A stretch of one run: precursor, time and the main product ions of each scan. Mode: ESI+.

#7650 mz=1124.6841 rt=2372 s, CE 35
(995.665 8)
(1038.603 4)
(1065.808 15)
(1066.608 100)
(1067.690 4)
(1096.564 4)
(1106.554 28)

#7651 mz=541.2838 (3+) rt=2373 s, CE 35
(491.393 12)
(497.815 3)
(509.664 8)
(525.744 5)
(736.520 100)
(737.411 5)

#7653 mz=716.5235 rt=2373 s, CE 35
(575.399 100)

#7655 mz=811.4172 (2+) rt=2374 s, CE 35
(666.290 14)
(667.125 5)
(680.188 48)
(680.912 20)
(722.739 10)
(723.410 5)
(728.268 8)
(736.787 100)
(737.517 40)
(788.520 26)
(793.643 10)
(802.191 4)
(994.443 3)
(995.379 5)
(1065.444 4)
(1066.428 7)
(1164.443 7)
(1165.502 19)
(1166.495 6)
(1222.489 9)
(1223.471 4)

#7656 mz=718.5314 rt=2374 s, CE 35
(575.480 12)
(576.684 24)
(577.481 100)

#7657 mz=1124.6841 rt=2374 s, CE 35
(864.427 3)
(995.563 8)
(1038.708 4)
(1065.583 25)
(1066.595 100)
(1067.558 5)
(1096.624 4)
(1105.779 6)
(1106.651 26)

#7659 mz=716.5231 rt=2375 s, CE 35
(575.398 100)

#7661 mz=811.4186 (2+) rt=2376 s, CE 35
(666.271 10)
(666.952 5)
(680.230 40)
(681.003 14)
(722.782 8)
(723.498 3)
(727.915 4)
(736.958 100)
(737.944 3)
(788.529 18)
(793.683 11)
(802.064 4)
(995.445 5)
(1065.521 4)
(1066.464 5)
(1164.537 6)
(1165.528 14)
(1166.607 6)
(1222.526 5)

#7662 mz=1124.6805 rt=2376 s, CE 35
(995.586 8)
(1038.496 4)
(1065.682 32)
(1066.581 100)
(1067.576 3)
(1096.693 3)
(1105.693 6)
(1106.623 25)

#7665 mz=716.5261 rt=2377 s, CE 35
(575.446 100)

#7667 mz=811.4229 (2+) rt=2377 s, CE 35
(666.120 12)
(666.899 5)
(680.251 38)
(680.984 14)
(722.847 11)
(723.560 5)
(727.825 3)
(728.488 3)
(736.918 100)
(737.893 4)
(788.488 20)
(789.453 3)
(793.341 4)
(794.076 7)
(802.057 4)
(995.602 3)
(1065.443 4)
(1066.441 5)
(1164.487 6)
(1165.512 14)
(1166.537 6)
(1222.506 7)

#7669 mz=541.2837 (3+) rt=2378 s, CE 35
(491.282 12)
(497.718 3)
(509.649 9)
(525.685 6)
(679.769 4)
(736.500 100)

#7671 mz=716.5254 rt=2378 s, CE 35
(575.467 100)

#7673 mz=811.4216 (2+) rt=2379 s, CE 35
(666.325 18)
(680.245 53)
(680.997 17)
(722.782 14)
(723.538 4)
(728.016 6)
(736.785 100)
(737.474 35)
(788.494 20)
(793.195 3)
(794.033 9)
(994.344 4)
(995.369 5)
(1065.424 5)
(1066.500 7)
(1164.585 10)
(1165.521 21)
(1166.553 6)
(1221.509 4)
(1222.487 8)

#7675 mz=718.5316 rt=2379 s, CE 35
(575.439 10)
(576.664 25)
(577.471 100)

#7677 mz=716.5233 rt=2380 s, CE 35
(575.431 100)

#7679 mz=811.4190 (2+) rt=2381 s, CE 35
(666.209 12)
(680.365 53)
(681.342 5)
(723.073 13)
(728.003 5)
(736.394 19)
(737.055 100)
(737.862 5)
(788.521 24)
(793.230 5)
(794.009 6)
(802.077 5)
(995.399 3)
(1066.459 8)
(1164.493 7)
(1165.495 19)
(1166.611 6)
(1222.496 7)
(1223.551 4)

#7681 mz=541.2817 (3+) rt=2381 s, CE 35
(491.367 12)
(509.779 9)
(525.652 7)
(679.805 4)
(680.484 3)
(736.534 100)
(737.480 3)

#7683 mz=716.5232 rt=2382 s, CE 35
(575.427 100)

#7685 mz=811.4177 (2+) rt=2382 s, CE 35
(665.849 5)
(666.485 10)
(671.482 3)
(680.268 43)
(680.959 16)
(722.806 13)
(723.546 5)
(728.209 6)
(736.830 100)
(737.620 26)
(788.518 23)
(793.648 9)
(794.777 4)
(995.371 3)
(1065.344 4)
(1066.431 7)
(1164.482 7)
(1165.490 17)
(1166.510 5)
(1221.478 3)
(1222.520 6)

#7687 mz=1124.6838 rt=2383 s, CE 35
(995.619 8)
(1038.606 4)
(1065.662 35)
(1066.613 100)
(1096.598 4)
(1105.740 10)
(1106.615 22)

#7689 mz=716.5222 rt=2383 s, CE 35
(575.442 100)

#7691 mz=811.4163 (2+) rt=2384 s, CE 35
(666.257 16)
(667.044 5)
(680.268 49)
(681.085 11)
(722.823 13)
(728.597 4)
(736.737 100)
(737.483 32)
(788.352 18)
(789.044 7)
(793.719 11)
(801.905 3)
(994.470 3)
(995.437 3)
(1065.457 4)
(1066.502 6)
(1164.456 10)
(1165.527 17)
(1166.551 5)
(1221.535 4)
(1222.567 8)

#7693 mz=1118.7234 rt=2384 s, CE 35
(486.298 7)
(565.117 8)
(779.008 9)
(800.567 12)
(816.631 26)
(931.623 23)
(938.382 9)
(956.728 59)
(1073.292 16)
(1100.414 100)

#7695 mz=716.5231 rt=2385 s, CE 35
(575.497 100)

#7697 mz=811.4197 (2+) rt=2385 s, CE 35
(666.549 9)
(680.285 45)
(681.121 10)
(722.786 12)
(723.402 3)
(736.932 100)
(737.902 5)
(788.474 17)
(793.622 9)
(802.077 3)
(1065.443 3)
(1066.474 6)
(1164.637 7)
(1165.510 14)
(1166.451 5)
(1222.518 7)
(1223.602 3)

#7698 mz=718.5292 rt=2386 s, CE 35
(575.506 11)
(576.674 23)
(577.481 100)

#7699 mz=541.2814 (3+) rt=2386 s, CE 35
(491.322 12)
(497.931 4)
(509.678 9)
(525.705 5)
(680.038 4)
(736.504 100)

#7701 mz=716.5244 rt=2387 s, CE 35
(575.448 100)

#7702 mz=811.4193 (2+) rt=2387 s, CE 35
(666.232 14)
(666.892 4)
(679.836 13)
(680.557 54)
(723.018 16)
(727.664 3)
(728.449 5)
(736.771 100)
(737.511 36)
(788.515 18)
(789.471 3)
(793.607 11)
(802.043 4)
(1065.381 4)
(1066.449 8)
(1164.571 9)
(1165.513 19)
(1166.391 6)
(1221.673 3)
(1222.525 8)

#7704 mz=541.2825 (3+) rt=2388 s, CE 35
(491.355 11)
(497.920 4)
(509.781 8)
(525.540 6)
(680.067 4)
(736.540 100)
(737.425 4)

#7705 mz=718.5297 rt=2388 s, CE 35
(575.493 10)
(576.702 22)
(577.550 100)

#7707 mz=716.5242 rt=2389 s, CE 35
(575.410 100)

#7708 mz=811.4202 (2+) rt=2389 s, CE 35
(666.176 13)
(667.054 3)
(680.225 51)
(680.983 15)
(722.886 12)
(728.574 3)
(736.311 14)
(736.981 100)
(737.889 8)
(788.495 23)
(793.648 9)
(802.020 3)
(995.535 3)
(1065.432 5)
(1066.480 8)
(1164.433 8)
(1165.479 15)
(1166.448 7)
(1221.552 3)
(1222.509 8)

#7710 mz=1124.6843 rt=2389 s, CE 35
(995.589 8)
(1038.597 4)
(1065.737 38)
(1066.646 100)
(1067.671 3)
(1096.646 4)
(1105.723 7)
(1106.607 27)

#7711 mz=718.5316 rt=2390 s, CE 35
(575.434 12)
(576.925 50)
(577.531 100)

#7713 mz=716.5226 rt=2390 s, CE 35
(575.413 100)

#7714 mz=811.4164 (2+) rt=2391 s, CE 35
(666.042 5)
(666.691 10)
(680.223 42)
(681.006 12)
(722.960 13)
(727.814 4)
(728.584 3)
(736.306 11)
(737.005 100)
(737.906 5)
(788.486 22)
(793.653 9)
(995.488 3)
(1065.381 3)
(1066.420 7)
(1164.517 8)
(1165.496 15)
(1166.536 6)
(1222.493 5)
(1223.508 4)

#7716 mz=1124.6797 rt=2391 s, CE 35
(994.555 3)
(995.528 7)
(1038.629 3)
(1065.570 44)
(1066.576 100)
(1096.683 4)
(1105.639 9)
(1106.607 26)

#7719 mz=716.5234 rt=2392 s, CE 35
(575.418 100)

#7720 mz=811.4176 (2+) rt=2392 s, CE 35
(666.079 9)
(680.209 40)
(681.044 11)
(722.777 10)
(723.453 4)
(728.535 5)
(736.916 100)
(737.898 4)
(788.548 22)
(793.723 7)
(802.136 5)
(995.455 3)
(1065.465 4)
(1066.523 7)
(1164.547 8)
(1165.565 12)
(1166.573 4)
(1222.485 7)

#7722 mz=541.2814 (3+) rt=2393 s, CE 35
(491.368 13)
(497.963 3)
(509.644 10)
(525.611 6)
(680.024 5)
(736.533 100)
(737.465 5)

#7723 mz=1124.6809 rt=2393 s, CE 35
(994.577 4)
(995.564 8)
(1038.647 4)
(1065.713 47)
(1066.628 100)
(1096.588 3)
(1105.579 8)
(1106.571 28)

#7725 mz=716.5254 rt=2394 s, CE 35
(575.425 100)

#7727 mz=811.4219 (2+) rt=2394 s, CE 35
(666.186 10)
(680.262 37)
(680.981 12)
(722.938 12)
(728.081 4)
(736.945 100)
(737.913 4)
(788.121 3)
(788.785 14)
(793.637 8)
(1066.412 6)
(1164.669 7)
(1165.502 12)
(1166.407 4)
(1222.522 6)
(1223.629 3)

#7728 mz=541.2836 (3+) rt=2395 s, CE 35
(491.449 13)
(497.742 4)
(509.669 11)
(525.710 6)
(680.109 4)
(736.511 100)

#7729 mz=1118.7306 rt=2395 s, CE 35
(430.802 6)
(490.297 21)
(551.370 36)
(609.539 46)
(610.177 60)
(666.311 43)
(672.345 7)
(750.774 14)
(838.181 100)
(892.503 19)
(1061.808 16)
(1071.968 29)
(1100.809 16)

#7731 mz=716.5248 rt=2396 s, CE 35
(575.439 100)

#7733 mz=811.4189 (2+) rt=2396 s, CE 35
(666.450 14)
(680.388 61)
(722.981 13)
(728.535 3)
(736.768 100)
(737.465 30)
(788.512 26)
(793.672 11)
(802.135 3)
(995.379 4)
(1065.552 5)
(1066.467 6)
(1164.498 7)
(1165.528 16)
(1166.579 6)
(1221.464 4)
(1222.463 8)

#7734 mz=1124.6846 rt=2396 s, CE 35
(995.545 8)
(1038.666 4)
(1065.668 32)
(1066.591 100)
(1067.588 4)
(1096.674 4)
(1105.825 7)
(1106.655 26)

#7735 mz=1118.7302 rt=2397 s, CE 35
(430.707 31)
(502.316 16)
(682.591 100)
(880.144 14)
(1100.119 76)

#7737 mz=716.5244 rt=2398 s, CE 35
(575.412 100)

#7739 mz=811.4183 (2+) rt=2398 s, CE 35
(666.258 11)
(666.967 4)
(680.249 47)
(681.010 13)
(722.971 15)
(728.136 6)
(736.456 17)
(737.067 100)
(737.944 4)
(788.509 21)
(793.307 5)
(794.035 7)
(995.368 3)
(1065.452 4)
(1066.435 4)
(1164.536 8)
(1165.522 17)
(1166.498 7)
(1222.631 7)
(1223.644 3)

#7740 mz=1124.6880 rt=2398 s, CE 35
(995.615 8)
(1038.626 4)
(1065.747 16)
(1066.629 100)
(1096.514 3)
(1105.794 3)
(1106.754 26)

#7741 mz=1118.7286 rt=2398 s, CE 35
(449.475 95)
(567.166 99)
(567.923 44)
(766.563 74)
(861.188 71)
(907.689 100)
(908.382 76)
(977.415 17)
(1090.167 23)
(1100.482 74)

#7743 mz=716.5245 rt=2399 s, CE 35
(575.429 100)

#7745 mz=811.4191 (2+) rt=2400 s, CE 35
(308.159 4)
(666.364 16)
(680.388 62)
(681.449 5)
(722.877 12)
(723.542 5)
(727.772 3)
(736.778 100)
(737.548 34)
(788.515 25)
(793.314 7)
(793.929 8)
(802.001 4)
(995.445 5)
(1065.593 4)
(1066.480 8)
(1067.371 3)
(1164.639 9)
(1165.521 15)
(1166.435 6)
(1222.574 8)

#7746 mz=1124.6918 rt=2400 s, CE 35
(995.560 7)
(1065.708 21)
(1066.611 100)
(1067.645 3)
(1096.762 4)
(1105.853 4)
(1106.656 25)

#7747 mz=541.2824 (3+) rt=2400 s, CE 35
(491.347 12)
(497.998 5)
(509.750 10)
(525.614 5)
(680.103 4)
(736.542 100)
(737.382 5)

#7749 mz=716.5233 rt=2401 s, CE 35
(575.437 100)

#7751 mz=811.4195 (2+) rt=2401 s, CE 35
(666.307 10)
(680.227 37)
(680.995 12)
(722.865 10)
(728.039 4)
(736.991 100)
(788.535 18)
(793.703 8)
(802.116 5)
(995.457 3)
(1065.370 4)
(1066.430 6)
(1164.505 7)
(1165.473 13)
(1166.550 4)
(1221.525 3)
(1222.595 6)

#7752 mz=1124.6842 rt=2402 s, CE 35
(995.537 7)
(1038.581 4)
(1065.730 17)
(1066.617 100)
(1096.638 4)
(1106.048 6)
(1106.670 22)

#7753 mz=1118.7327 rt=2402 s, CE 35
(485.420 77)
(501.293 100)
(663.480 42)
(682.384 19)
(792.991 45)
(849.525 59)
(860.842 18)
(989.120 61)
(1031.517 83)
(1037.969 26)
(1057.295 35)
(1100.412 65)

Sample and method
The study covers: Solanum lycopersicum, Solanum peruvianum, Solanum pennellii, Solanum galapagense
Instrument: LTQ-FT (Thermo Fisher Scientific)
Sample: cultivar: LA0372; organism: Solanum peruvianum; tissue: fruit
Title: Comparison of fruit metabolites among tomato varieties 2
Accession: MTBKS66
